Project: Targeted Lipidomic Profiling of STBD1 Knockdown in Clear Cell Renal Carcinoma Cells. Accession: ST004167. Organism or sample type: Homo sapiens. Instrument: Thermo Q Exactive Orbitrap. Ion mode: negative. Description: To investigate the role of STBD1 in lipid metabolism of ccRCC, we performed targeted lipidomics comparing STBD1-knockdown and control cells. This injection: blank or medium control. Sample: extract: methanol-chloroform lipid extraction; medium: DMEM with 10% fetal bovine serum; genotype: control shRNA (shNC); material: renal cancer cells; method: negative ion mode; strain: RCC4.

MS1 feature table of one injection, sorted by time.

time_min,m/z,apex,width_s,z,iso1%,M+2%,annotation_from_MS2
0.09,224.9085,5.9e5,11,-,-,-,
0.09,324.8462,3.6e5,10,-,-,-,
0.09,370.8390,1.4e5,9,-,-,-,
0.12,241.8988,2.0e5,10,-,-,-,
0.12,216.8766,1.2e5,13,-,-,-,
0.15,214.8796,3.7e5,13,-,-,-,
0.31,205.8393,3.2e5,8,-,-,-,
0.31,207.8364,3.1e5,8,-,-,-,
0.36,329.8462,1.6e5,16,1,12,62,
0.36,243.9530,1.2e5,24,-,-,-,
0.42,287.9037,1.7e5,21,-,-,-,
0.44,242.9057,2.4e5,22,-,-,-,
0.44,303.8986,1.6e5,19,-,-,-,
0.47,415.8816,1.9e5,17,-,-,-,
0.47,467.9044,1.3e5,21,-,-,-,
0.47,228.8535,1.3e5,21,-,-,-,
0.50,283.7814,1.6e5,17,-,-,-,
0.52,200.8512,1.1e6,19,1,3,28,
0.52,299.7765,8.4e5,17,1,27,21,
0.52,443.8236,5.9e5,21,1,34,67,
0.52,215.8456,3.2e5,21,-,-,-,
0.52,201.8488,2.9e5,22,-,-,-,
0.52,358.8262,1.6e5,17,1,38,-,
0.52,325.7240,1.3e5,17,-,-,-,
0.55,200.8584,4.9e6,21,-,-,-,
0.55,567.8296,3.3e5,16,1,39,41,
0.55,401.8809,2.1e5,17,1,41,-,
0.55,312.8364,1.8e5,19,-,-,-,
0.55,297.7820,1.3e5,17,1,24,-,
0.60,258.9008,1.7e6,21,-,-,-,
0.60,417.8759,1.2e6,17,1,36,-,
0.60,256.9062,1.8e5,22,1,13,-,
0.63,201.8585,1.3e6,21,-,-,-,
0.63,300.7844,4.9e5,17,-,-,-,
0.66,259.9006,3.9e5,21,1,9,-,
0.66,222.8405,1.9e5,21,-,-,-,
0.71,319.8172,9.5e5,6,1,10,91,
0.71,261.7752,4.7e5,6,-,-,-,
0.71,263.7723,4.3e5,6,-,-,-,
0.71,225.7981,3.2e5,26,-,-,-,
0.71,323.8113,2.8e5,6,-,-,-,
0.71,227.7952,1.9e5,27,-,-,-,
0.71,265.7694,1.5e5,6,-,-,-,
0.74,205.8392,2.5e6,6,-,-,-,
0.74,212.9104,2.0e6,6,-,-,-,
0.74,216.8534,6.0e5,9,-,-,-,
0.74,217.8536,1.4e5,5,-,-,-,
0.74,215.8680,1.3e5,5,-,-,-,
0.74,202.9820,1.2e5,8,-,-,-,
0.76,267.0736,2.8e7,5,1,10,-,
0.76,243.0621,7.1e6,5,-,-,-,
0.76,278.9816,4.6e5,6,-,-,-,
0.76,268.0705,2.3e5,5,-,-,-,
0.79,335.0612,1.2e6,5,-,-,-,
0.79,289.0679,7.6e5,6,-,-,-,
0.79,333.0924,4.0e5,5,-,-,-,
0.79,248.0539,3.0e5,5,-,-,-,
0.79,225.0612,3.0e5,5,-,-,-,
0.79,229.1556,1.6e5,6,-,-,-,
0.79,221.0928,1.2e5,5,-,-,-,
0.79,234.9563,1.2e5,5,-,-,-,
0.81,384.9357,9.1e5,5,1,5,-,
0.81,452.9233,6.6e5,5,-,-,-,
0.81,266.0843,4.7e5,5,-,-,-,
0.81,520.9106,4.3e5,5,-,-,-,
0.81,226.9627,3.1e5,6,-,-,-,
0.81,588.8982,2.9e5,6,-,-,-,
0.81,578.8693,2.6e5,5,-,-,-,
0.81,267.9921,1.7e5,5,-,-,-,
0.81,656.8856,1.7e5,6,-,-,-,
0.81,646.8569,1.6e5,5,-,-,-,
0.84,243.9681,4.7e5,8,-,-,-,
0.84,343.1401,1.9e5,6,-,-,-,
0.84,604.8723,1.6e5,6,-,-,-,
0.84,536.8847,1.5e5,11,-,-,-,
0.95,534.2281,1.5e6,8,1,36,8,
0.95,242.1761,4.6e5,10,1,14,-,
0.95,278.1400,2.9e5,10,1,20,-,
0.95,332.9222,2.1e5,13,-,-,-,
0.95,484.8709,1.8e5,8,-,-,-,
0.95,400.9095,1.6e5,14,-,-,-,
0.95,264.9346,1.4e5,9,-,-,-,
0.95,552.8587,1.2e5,11,-,-,-,
0.97,265.1481,3.1e6,9,1,14,5,
0.97,513.1224,2.3e6,8,1,36,9,
0.97,420.2508,2.0e6,8,1,22,4,
0.97,374.2451,1.5e6,8,1,23,-,
0.97,835.3882,1.1e6,8,1,55,14,
0.97,459.2029,1.0e6,8,1,26,7,
0.97,449.1740,3.9e5,8,1,31,28,
0.97,834.3914,2.5e5,8,-,-,-,
0.97,496.1198,1.9e5,9,1,33,-,
0.97,468.8970,1.7e5,14,-,-,-,
0.97,570.1205,1.4e5,8,-,-,-,
0.97,903.3755,1.3e5,8,1,63,-,
0.97,511.1276,1.3e5,8,1,24,-,
0.97,529.1176,1.3e5,6,1,33,-,
0.97,960.3011,1.2e5,6,1,73,-,
1.00,309.1710,4.1e5,6,1,21,-,
1.00,558.1196,3.1e5,9,1,30,-,
1.00,220.1465,2.6e5,6,-,-,-,
1.00,361.1636,2.5e5,8,-,-,-,C18H26NaO6-
1.02,293.1761,6.4e6,6,1,20,2,C17H25O4-
1.02,236.1052,1.2e6,6,1,12,-,
1.02,221.1544,7.9e5,6,1,11,-,
1.02,393.1014,3.6e5,8,1,24,-,
1.02,431.1841,3.2e5,6,1,19,-,
1.02,372.1850,2.5e5,6,1,20,-,
1.02,238.8146,2.3e5,14,-,-,-,
1.02,342.8627,2.1e5,11,1,22,10,
1.02,235.9259,2.1e5,17,-,-,-,
1.02,626.1072,1.4e5,11,1,24,-,
1.05,356.9144,2.0e6,14,1,25,14,
1.05,239.1287,1.0e6,6,1,14,-,
1.05,390.2401,2.2e5,6,1,19,-,
1.05,354.9199,2.2e5,14,1,15,-,
1.08,340.9404,3.2e6,8,1,23,5,
1.08,222.8405,6.7e5,10,-,-,-,
1.08,338.9458,3.2e5,8,1,11,-,
1.08,326.8884,2.7e5,21,-,-,-,
1.08,243.9531,2.0e5,48,-,-,-,
1.08,301.9557,1.5e5,6,1,22,-,
1.08,223.8406,1.2e5,10,-,-,-,
1.10,200.8584,4.1e6,19,-,-,-,
1.10,258.9008,1.5e6,19,-,-,-,
1.10,201.8586,9.8e5,21,1,5,3,
1.10,242.9057,5.4e5,6,-,-,-,
1.10,259.9008,3.3e5,19,-,-,-,
1.10,202.8570,2.3e5,22,-,-,-,
1.10,215.8457,1.7e5,21,-,-,-,
1.10,216.8535,1.6e5,18,-,-,-,
1.10,256.9063,1.4e5,19,-,-,-,
1.13,200.8515,4.1e5,21,-,-,-,
1.16,666.0602,4.9e5,11,1,50,15,
1.16,417.8761,4.1e5,18,1,40,13,
1.16,299.7766,2.4e5,16,1,33,14,
1.16,201.8489,1.2e5,21,-,-,-,
1.21,312.8366,1.5e5,26,1,24,7,
1.43,500.2790,1.3e5,11,1,28,-,
1.80,540.3312,4.6e5,11,1,25,7,
1.83,566.3466,3.4e5,15,1,35,6,LPC 18:1; C26H52NO7P [M+HCOO]-
1.85,573.3905,9.6e6,11,1,29,6,
1.85,641.3780,5.3e5,11,1,36,9,
1.85,513.3690,4.0e5,11,1,28,8,
1.85,709.3654,2.9e5,11,1,29,12,
1.88,572.3845,6.8e5,11,-,-,-,
1.88,599.3206,2.6e5,13,1,31,7,LPI 18:0; C27H53O12P [M-H]-
1.88,478.2942,2.1e5,14,1,29,5,
1.93,485.3381,2.5e6,11,1,26,4,
1.93,484.3319,1.7e5,11,-,-,-,
1.96,553.3259,1.6e5,11,1,35,11,
2.04,795.2746,1.3e5,13,-,-,-,
2.12,436.2841,3.4e5,10,1,25,2,C21H43NO6P-
2.53,568.3629,4.2e5,12,1,26,7,LPC 18:0; C26H54NO7P [M+HCOO]-
2.65,480.3103,2.1e5,11,1,25,5,
3.07,464.3153,2.3e5,12,1,31,4,C23H47NO6P-
3.48,396.2185,3.4e5,11,1,26,3,
3.50,465.3050,1.8e5,12,1,28,4,
3.89,293.1762,2.6e5,14,1,19,-,C17H25O4-
3.89,384.1614,2.6e5,13,1,28,-,
3.89,594.3965,2.3e5,10,1,46,12,
3.92,355.1586,1.8e6,11,1,15,3,
3.92,400.1563,4.0e5,13,1,26,-,
3.92,374.1325,2.8e5,11,1,25,34,
3.92,610.3913,2.8e5,10,1,48,9,
3.92,356.1606,2.7e5,13,-,-,-,
3.92,514.8937,1.5e5,21,1,13,-,
4.08,381.1744,2.5e5,11,1,31,6,
4.08,426.1722,1.2e5,11,1,26,-,
5.29,443.2480,2.0e5,11,1,29,10,
5.29,578.1418,1.4e5,10,1,38,46,
5.45,865.5033,2.0e5,19,1,55,-,
5.58,383.1898,2.1e6,8,1,23,3,
5.58,402.1637,3.6e5,8,1,25,39,
5.58,293.1762,3.6e5,9,1,19,-,C17H25O4-
5.58,316.9481,3.0e5,11,1,9,-,
5.58,452.9232,2.7e5,11,1,6,-,
5.58,384.9356,2.6e5,13,1,5,-,
5.58,378.9186,2.5e5,11,1,8,-,
5.58,666.4538,2.4e5,6,1,52,12,
5.58,428.1874,2.4e5,11,1,26,-,
5.58,248.9605,2.1e5,14,1,6,-,
5.58,650.4587,2.1e5,6,1,44,-,
5.58,446.9062,1.9e5,11,-,-,-,
5.58,520.9105,1.9e5,14,1,8,-,
5.58,514.8934,1.7e5,11,1,11,-,
5.58,461.1447,1.7e5,8,-,-,-,
5.58,473.2829,1.7e5,9,1,31,-,
5.58,588.8981,1.6e5,13,1,12,-,
5.58,582.8812,1.5e5,13,1,10,-,
5.58,242.9434,1.4e5,11,-,-,-,
5.58,396.8913,1.3e5,9,-,-,-,
5.58,459.1442,1.3e5,6,-,-,-,
5.61,412.1926,1.3e5,11,1,32,-,
5.82,915.6000,2.0e5,8,1,53,19,
5.82,951.5763,1.3e5,8,1,57,46,
6.54,819.5189,5.2e5,22,1,51,16,
6.57,1354.7852,7.9e5,8,1,72,33,
6.57,1422.7728,1.7e5,8,1,85,39,
6.68,1151.7060,6.8e5,10,1,66,26,
6.68,1219.6933,1.9e5,6,1,55,26,C58H104N2NaO23-
6.84,719.5351,3.2e5,11,1,44,12,SM 32:1;O2; C37H75N2O6P [M+HCOO]-
6.92,907.5350,1.5e5,9,1,51,15,PI 40:7; C49H81O13P [M-H]-
6.97,1356.8003,1.7e5,8,1,74,33,
7.02,722.4983,3.0e5,11,1,43,11,PC 28:0; C36H72NO8P [M+HCOO]-
7.05,745.5507,5.1e5,9,1,43,14,SM 34:2;O2; C39H77N2O6P [M+HCOO]-
7.05,526.4480,4.7e5,8,1,44,10,C31H60NO5-
7.05,517.4235,2.0e5,8,-,-,-,
7.05,543.4381,1.5e5,8,1,44,-,
7.07,516.4191,3.6e5,8,-,-,-,
7.07,1153.7217,1.8e5,8,1,57,21,
7.10,857.5190,3.2e5,8,1,45,13,
7.13,833.5188,2.1e5,15,1,46,13,PI 34:2; C43H79O13P [M-H]-
7.21,883.5347,1.5e6,10,1,50,16,
7.21,951.5218,2.1e5,10,1,49,15,
7.21,1019.5091,1.2e5,10,1,48,14,
7.24,748.5138,2.2e5,16,1,40,12,
7.26,716.5323,2.0e5,8,1,42,-,C39H74NO10-
7.26,909.5505,1.7e5,10,1,55,19,PI 40:6; C49H83O13P [M-H]-
7.37,859.5346,1.7e5,19,1,47,18,PI 36:3; C45H81O13P [M-H]-
7.48,733.5508,2.2e5,10,1,38,15,SM 33:1;O2; C38H77N2O6P [M+HCOO]-
7.48,742.5479,1.7e5,8,1,43,-,
7.51,883.5345,3.8e5,8,1,56,-,
7.51,896.5504,2.8e5,8,1,43,-,
7.51,964.5374,1.6e5,8,1,56,-,
7.53,828.5631,1.9e6,8,1,49,14,
7.53,827.5572,1.2e5,8,-,-,-,
7.64,824.5457,3.3e5,11,1,54,-,PC 36:5; C44H78NO8P [M+HCOO]-
7.67,885.5501,3.8e5,10,1,53,17,
7.67,747.5184,3.0e5,24,-,-,-,PG 34:1; C40H77O10P [M-H]-
7.75,753.5417,6.3e5,11,1,42,10,
7.83,1068.6680,7.7e5,7,1,58,20,C53H98NO20-
7.83,1058.6393,1.6e5,7,1,68,-,
7.83,1136.6562,1.6e5,8,1,55,-,
7.86,773.5341,7.3e5,27,1,49,13,PG 36:2; C42H79O10P [M-H]-
7.86,737.5916,6.9e5,6,1,45,-,
7.86,727.5626,4.5e5,6,1,34,37,
7.86,851.5658,2.3e5,13,1,60,-,
7.86,754.5815,2.1e5,6,-,-,-,
7.86,870.5041,1.2e5,10,1,48,-,
7.88,740.5465,1.8e7,8,1,43,11,
7.88,808.5342,2.3e6,8,1,36,12,
7.88,739.5407,1.1e6,8,-,-,-,
7.88,876.5212,9.8e5,8,1,46,12,
7.88,944.5084,5.0e5,11,1,44,17,
7.88,798.5050,3.3e5,8,1,36,34,
7.88,1012.4961,2.9e5,8,1,42,-,
7.88,1482.1003,2.1e5,6,1,71,-,
7.88,866.4927,1.6e5,11,1,62,58,
7.88,807.5276,1.5e5,8,-,-,-,
7.88,800.5456,1.5e5,24,-,-,-,PC 34:3; C42H78NO8P [M+HCOO]-
7.88,907.4512,1.5e5,8,-,-,-,
7.88,825.5232,1.4e5,8,1,36,-,
7.88,1504.0823,1.3e5,8,-,-,-,
7.88,1080.4823,1.3e5,11,-,-,-,
7.88,840.4692,1.2e5,8,1,32,-,
7.88,938.4917,1.2e5,10,1,57,-,
7.88,839.4638,1.2e5,8,-,-,-,
7.91,736.4922,2.1e5,8,1,35,-,PE 36:5; C41H72NO8P [M-H]-
7.91,491.3418,1.8e5,7,-,-,-,
7.91,730.5454,1.8e5,7,1,58,-,
7.91,720.5183,1.7e5,10,-,-,-,
7.94,909.5499,1.2e6,6,1,55,19,
7.94,977.5375,1.7e5,8,-,-,-,
8.02,762.5069,4.8e5,8,1,47,15,
8.07,883.5407,5.8e5,8,1,49,-,
8.07,903.5219,2.7e5,11,1,61,15,C44H81NaO15P-
8.07,1019.5153,1.5e5,10,1,49,-,
8.10,747.5660,5.6e6,10,1,46,13,
8.10,835.5345,2.7e6,10,1,46,15,
8.10,906.6161,2.0e6,6,1,53,15,C47H88NO15-
8.10,815.5536,1.2e6,10,1,46,12,
8.10,974.6032,5.6e5,6,1,59,18,
8.10,896.5871,4.2e5,6,1,49,51,C46H87NO13 [M+Cl]-
8.10,850.5608,3.9e5,10,1,53,-,PC 38:6; C46H80NO8P [M+HCOO]-
8.10,687.5438,3.0e5,10,1,43,-,
8.10,860.6105,2.7e5,6,1,40,-,
8.10,951.5277,2.6e5,10,1,54,-,
8.10,805.5249,1.9e5,8,1,50,-,
8.13,737.5372,5.9e5,8,1,41,-,
8.13,473.2827,3.3e5,11,1,32,-,
8.13,492.3170,1.4e5,6,-,-,-,
8.15,293.1760,7.8e5,18,1,16,-,C17H25O4-
8.15,834.5300,5.9e5,11,-,-,-,
8.15,265.1479,2.6e5,7,-,-,-,
8.15,876.5760,2.4e5,11,1,65,-,PC 40:7; C48H82NO8P [M+HCOO]-
8.15,530.2692,2.0e5,7,-,-,-,
8.15,514.2754,1.5e5,7,-,-,-,
8.15,311.2018,1.4e5,18,1,36,-,
8.15,799.5500,1.4e5,6,-,-,-,PG 38:3; C44H81O10P [M-H]-
8.15,856.5103,1.3e5,8,-,-,-,
8.15,239.9027,1.3e5,10,-,-,-,
8.15,242.1759,1.3e5,8,-,-,-,
8.18,861.5498,3.3e6,10,1,49,16,PI 36:2; C45H83O13P [M-H]-
8.18,929.5368,3.0e5,11,1,51,-,C46H83NaO15P-
8.18,760.5587,2.1e5,6,-,-,-,C41H78NO11-
8.21,885.5498,9.6e6,8,1,53,17,
8.21,750.5290,1.7e6,13,1,49,13,PC 30:0; C38H76NO8P [M+HCOO]-
8.21,772.6091,4.4e5,10,1,41,39,
8.21,1021.5241,2.3e5,8,1,60,-,
8.21,840.5969,1.6e5,11,1,44,39,
8.21,886.5089,1.5e5,11,1,33,-,
8.21,1623.1870,1.2e5,5,-,-,-,
8.23,782.6379,9.4e6,10,1,46,13,
8.23,585.3290,2.0e6,7,1,52,19,
8.23,850.6252,1.3e6,10,1,51,15,
8.23,953.5369,8.4e5,8,1,52,18,
8.23,918.6127,5.8e5,10,1,47,15,
8.23,722.6154,3.3e5,11,1,50,-,
8.23,818.5173,2.5e5,13,1,41,20,
8.23,986.5997,2.4e5,11,1,58,-,
8.23,631.3343,1.7e5,7,1,39,-,
8.23,908.5839,1.4e5,11,-,-,-,
8.26,911.5653,1.3e6,6,1,42,17,
8.26,561.5228,1.1e6,8,1,32,-,
8.26,781.6318,4.3e5,8,-,-,-,
8.26,621.3054,1.6e5,10,1,51,50,
8.26,730.2518,1.5e5,6,1,48,-,
8.26,979.5515,1.3e5,8,-,-,-,
8.26,1070.6830,1.3e5,8,-,-,-,
8.29,551.4942,4.7e5,8,1,42,39,
8.32,554.4788,1.1e6,7,1,36,-,
8.32,544.4502,5.2e5,7,-,-,-,
8.32,546.4456,1.7e5,7,-,-,-,
8.32,571.4693,1.6e5,5,-,-,-,
8.34,776.5448,3.8e6,16,1,46,12,
8.34,912.5200,2.9e5,16,1,49,19,
8.37,844.5320,5.9e5,16,1,53,15,
8.37,980.5072,1.6e5,11,1,47,17,
8.37,810.5653,1.4e5,11,1,68,-,
8.40,760.5136,6.3e5,13,1,39,54,PS 34:1; C40H76NO10P [M-H]-
8.40,894.5479,1.5e5,10,1,42,-,
8.42,720.4974,2.9e6,8,1,49,12,C41H71NO7P-
8.42,826.5607,8.4e5,10,1,52,-,
8.42,788.4848,4.3e5,8,1,51,-,
8.42,856.4713,2.2e5,8,1,43,-,
8.42,815.5054,1.7e5,11,1,37,-,
8.45,747.5181,1.1e6,11,1,44,9,PG 34:1; C40H77O10P [M-H]-
8.45,788.5245,7.2e5,10,1,52,14,
8.45,810.5293,2.7e5,8,1,47,-,
8.45,856.5113,1.3e5,10,1,53,-,
8.48,852.5763,9.4e5,11,1,54,16,PC 38:5; C46H82NO8P [M+HCOO]-
8.48,570.4659,6.5e5,8,1,38,38,
8.48,786.5294,5.3e5,23,-,-,-,PS 36:2; C42H78NO10P [M-H]-
8.48,920.5643,1.4e5,11,1,43,-,
8.51,744.5634,1.4e7,7,1,46,12,C41H78NO10-
8.51,734.5345,3.6e6,7,1,42,33,
8.51,812.5508,1.7e6,7,1,55,13,
8.51,580.4948,1.3e6,8,1,42,7,C35H66NO5-
8.51,761.5529,9.3e5,7,1,43,14,
8.51,858.5407,7.1e5,7,1,47,-,
8.51,698.5574,6.8e5,7,1,44,-,
8.51,746.5147,6.5e5,8,-,-,-,
8.51,908.6317,4.8e5,8,1,60,13,C47H90NO15-
8.51,836.5439,3.4e5,10,1,53,16,PS 40:5; C46H80NO10P [M-H]-
8.51,880.5383,3.2e5,7,1,50,-,
8.51,597.4849,2.4e5,7,1,41,-,
8.51,783.5717,1.9e5,7,1,54,-,
8.51,778.4850,1.6e5,7,-,-,-,
8.51,780.4827,1.5e5,7,1,53,-,
8.51,694.4724,1.2e5,7,-,-,-,
8.53,773.5342,2.0e5,12,1,50,-,PG 36:2; C42H79O10P [M-H]-
8.56,749.5813,3.5e6,10,1,41,11,SM 34:0;O2; C39H81N2O6P [M+HCOO]-
8.56,817.5691,5.9e5,10,1,40,14,
8.56,878.5918,2.4e5,10,1,60,-,PC 40:6; C48H84NO8P [M+HCOO]-
8.56,689.5594,1.7e5,10,1,35,-,
8.56,953.5432,1.5e5,10,-,-,-,
8.59,802.5605,3.0e6,18,1,48,14,PC 34:2; C42H80NO8P [M+HCOO]-
8.59,870.5477,4.0e5,21,1,50,21,
8.59,938.5358,2.2e5,20,1,53,16,
8.61,688.4923,3.8e5,10,1,39,11,
8.61,787.5325,2.2e5,23,-,-,-,
8.64,722.5129,3.7e5,8,1,46,15,
8.67,887.5658,2.8e6,8,1,50,15,
8.67,738.5083,5.3e5,8,1,41,9,C41H74NO8P [M-H]-
8.67,955.5544,3.0e5,8,1,61,16,
8.67,849.5497,2.3e5,8,1,54,-,
8.69,875.5655,1.6e5,12,1,43,-,PI 37:2; C46H85O13P [M-H]-
8.72,828.5765,1.5e6,15,1,49,14,
8.72,714.5082,7.8e5,11,1,41,10,C39H74NO8P [M-H]-
8.72,896.5637,2.8e5,12,1,51,13,
8.72,775.5503,2.5e5,10,-,-,-,
8.72,964.5507,1.5e5,10,1,54,17,
8.72,782.4957,1.5e5,8,1,39,-,
8.75,764.5220,1.4e6,8,1,51,14,
8.75,832.5097,2.5e5,7,1,47,-,
8.75,556.4947,2.4e5,7,1,45,-,
8.75,900.4981,1.2e5,7,-,-,-,
8.78,836.5806,2.3e5,10,1,55,-,C47H83NO9P-
8.78,734.5356,1.3e5,11,1,47,-,
8.80,1173.7612,6.3e5,6,-,-,-,
8.80,790.5349,2.1e5,6,1,61,-,
8.83,933.5792,8.9e5,19,-,-,-,
8.83,787.5750,6.6e5,14,1,55,40,
8.83,1001.5663,3.1e5,22,-,-,-,
8.83,923.5501,1.7e5,17,-,-,-,
8.83,927.5627,1.6e5,13,1,65,-,
8.83,935.5852,1.4e5,17,-,-,-,
8.83,856.5656,1.2e5,17,-,-,-,
8.86,865.5916,2.7e6,16,1,51,17,
